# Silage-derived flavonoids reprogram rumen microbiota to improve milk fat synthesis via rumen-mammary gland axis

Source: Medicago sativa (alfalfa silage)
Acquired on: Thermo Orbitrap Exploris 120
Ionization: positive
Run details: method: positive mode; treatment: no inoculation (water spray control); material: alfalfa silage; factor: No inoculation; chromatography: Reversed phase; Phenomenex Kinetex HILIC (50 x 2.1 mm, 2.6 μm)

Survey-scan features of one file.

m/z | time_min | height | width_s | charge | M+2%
230.1749 | 3.90 | 1.3e6 | 4 | - | -
277.1408 | 3.90 | 6.3e6 | 3 | 1 | -
255.1589 | 3.90 | 3.9e6 | 3 | - | -
269.1746 | 3.90 | 1.7e6 | 4 | - | -
311.1835 | 3.90 | 1.6e6 | 4 | - | -
559.3628 | 3.90 | 1.5e6 | 4 | - | -
930.4654 | 3.90 | 1.4e6 | 2 | - | -
225.1483 | 3.91 | 2.0e6 | 3 | - | -
263.1252 | 3.91 | 2.0e6 | 3 | - | -
425.2516 | 3.91 | 1.9e6 | 4 | - | -
223.1324 | 3.91 | 1.5e6 | 5 | - | -
207.1377 | 3.91 | 4.3e6 | 3 | - | -
325.2736 | 3.91 | 4.0e6 | 3 | 1 | -
409.2560 | 3.91 | 2.1e6 | 12 | - | -
343.2842 | 3.91 | 1.5e6 | 4 | - | -
121.1010 | 3.91 | 1.5e6 | 6 | - | -
832.5054 | 3.91 | 1.3e6 | 3 | - | -
464.2987 | 3.92 | 6.5e6 | 7 | 1 | -
273.2575 | 3.92 | 5.5e6 | 3 | 1 | -
957.5051 | 3.92 | 3.7e6 | 7 | 1 | -
304.2996 | 3.92 | 3.6e6 | 3 | 1 | -
450.2826 | 3.92 | 3.5e6 | 3 | 1 | -
657.3975 | 3.92 | 3.3e6 | 3 | 1 | -
326.2322 | 3.92 | 2.7e6 | 4 | - | -
691.4027 | 3.92 | 2.3e6 | 4 | 1 | -
406.2950 | 3.92 | 2.2e6 | 4 | - | -
381.2402 | 3.92 | 2.0e6 | 4 | - | -
837.4590 | 3.92 | 1.7e6 | 4 | - | -
373.2581 | 3.92 | 1.3e6 | 11 | - | -
410.2892 | 3.92 | 1.2e6 | 6 | - | -
309.2786 | 3.93 | 1.0e7 | 4 | 1 | -
659.4128 | 3.93 | 7.0e6 | 4 | 1 | -
289.2524 | 3.93 | 6.5e6 | 4 | 1 | -
345.1461 | 3.93 | 3.3e6 | 3 | - | -
383.2557 | 3.93 | 3.2e6 | 3 | 1 | -
233.1534 | 3.93 | 2.9e6 | 4 | - | -
498.2829 | 3.93 | 1.8e6 | 4 | 1 | -
686.4479 | 3.93 | 1.5e6 | 4 | 1 | -
347.1618 | 3.93 | 6.7e6 | 5 | 1 | -
327.2893 | 3.93 | 3.4e6 | 4 | 1 | -
